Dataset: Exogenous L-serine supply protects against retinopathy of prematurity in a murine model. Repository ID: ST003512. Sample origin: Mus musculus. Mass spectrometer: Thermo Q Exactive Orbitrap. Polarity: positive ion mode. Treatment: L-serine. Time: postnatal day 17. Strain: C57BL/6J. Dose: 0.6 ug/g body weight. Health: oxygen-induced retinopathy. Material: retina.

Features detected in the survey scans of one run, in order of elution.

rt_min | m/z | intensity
11.61 | 104.0510 | 2.5e4
11.61 | 121.0626 | 2.2e4
11.63 | 95.0606 | 9.2e4
11.63 | 422.0346 | 8.9e4
11.63 | 97.0286 | 8.4e4
11.63 | 114.0662 | 7.0e4
11.63 | 497.1136 | 6.2e4
11.63 | 204.9945 | 6.1e4
11.63 | 183.0978 | 5.7e4
11.63 | 96.0685 | 4.5e4
11.63 | 99.0919 | 4.2e4
11.63 | 103.0755 | 2.3e4
11.65 | 136.0613 | 2.3e5
11.65 | 174.0866 | 2.1e5
11.65 | 187.1068 | 1.3e5
11.65 | 205.1174 | 1.3e5
11.65 | 126.1022 | 7.3e4
11.65 | 109.0761 | 5.2e4
11.65 | 146.0919 | 3.6e4
11.65 | 258.1089 | 3.0e4
11.65 | 228.2313 | 2.8e4
11.65 | 247.0927 | 2.8e4
11.67 | 145.0135 | 2.7e4
11.69 | 68.0500 | 2.2e5
11.69 | 146.0808 | 1.9e5
11.69 | 255.0633 | 1.7e5
11.69 | 133.0623 | 8.0e4
11.69 | 139.0174 | 4.9e4
11.69 | 284.0520 | 4.5e4
11.69 | 197.9875 | 4.1e4
11.69 | 102.1279 | 3.8e4
11.69 | 237.9102 | 3.7e4
11.69 | 144.9503 | 2.8e4
11.71 | 345.1042 | 1.0e5
11.71 | 286.1385 | 8.5e4
11.71 | 361.1703 | 6.7e4
11.73 | 132.0923 | 2.4e5
11.73 | 104.1071 | 9.7e4
11.76 | 152.0700 | 1.5e5
11.76 | 132.0370 | 1.4e5
11.78 | 84.6757 | 2.2e5
11.78 | 298.0514 | 1.5e5
11.78 | 773.0753 | 1.4e5
11.78 | 489.7344 | 8.8e4
11.78 | 100.1118 | 7.6e4
11.78 | 79.9250 | 7.5e4
11.78 | 85.7208 | 7.5e4
11.78 | 94.6516 | 6.5e4
11.78 | 83.1620 | 5.2e4
11.78 | 68.0764 | 5.1e4
11.78 | 82.7468 | 4.5e4
11.80 | 323.2161 | 2.3e5
11.80 | 162.3613 | 1.7e5
11.80 | 115.5365 | 1.4e5
11.80 | 78.3265 | 9.0e4
11.80 | 78.3881 | 7.9e4
11.80 | 67.3107 | 7.4e4
11.80 | 82.5405 | 7.0e4
11.80 | 96.4486 | 5.7e4
11.80 | 75.1003 | 5.1e4
11.80 | 108.0774 | 4.8e4
11.83 | 162.6800 | 2.5e5
11.83 | 78.3570 | 2.1e5
11.83 | 574.7538 | 1.5e5
11.83 | 88.4586 | 1.4e5
11.83 | 89.0888 | 7.7e4
11.83 | 67.0083 | 6.7e4
11.83 | 81.5195 | 6.5e4
11.83 | 86.5999 | 6.3e4
11.83 | 83.3701 | 4.4e4
11.85 | 161.5458 | 2.6e5
11.85 | 367.1486 | 2.2e5
11.85 | 78.3584 | 1.5e5
11.85 | 127.0323 | 1.3e5
11.85 | 97.9916 | 1.2e5
11.85 | 398.0322 | 7.8e4
11.85 | 77.8078 | 6.9e4
11.85 | 302.9514 | 6.4e4
11.85 | 69.8673 | 6.4e4
11.85 | 89.5527 | 5.7e4
11.87 | 165.0872 | 2.0e5
11.87 | 191.1019 | 1.8e5
11.87 | 133.9959 | 1.3e5
11.87 | 84.2136 | 5.5e4
11.89 | 523.0476 | 1.2e5
11.89 | 256.2625 | 9.5e4
11.91 | 110.0713 | 1.9e5
11.91 | 188.0547 | 1.7e5
11.94 | 97.0286 | 1.4e5
11.94 | 165.0207 | 1.4e5
11.94 | 158.1536 | 1.3e5
11.96 | 298.0996 | 2.3e5
11.96 | 72.0556 | 1.7e5
11.96 | 215.0686 | 8.8e4
11.98 | 90.0705 | 2.0e5
12.00 | 237.0223 | 1.5e5
12.00 | 353.8330 | 1.5e5
12.00 | 905.8240 | 1.3e5
12.00 | 279.5710 | 1.2e5
12.00 | 69.8663 | 1.2e5
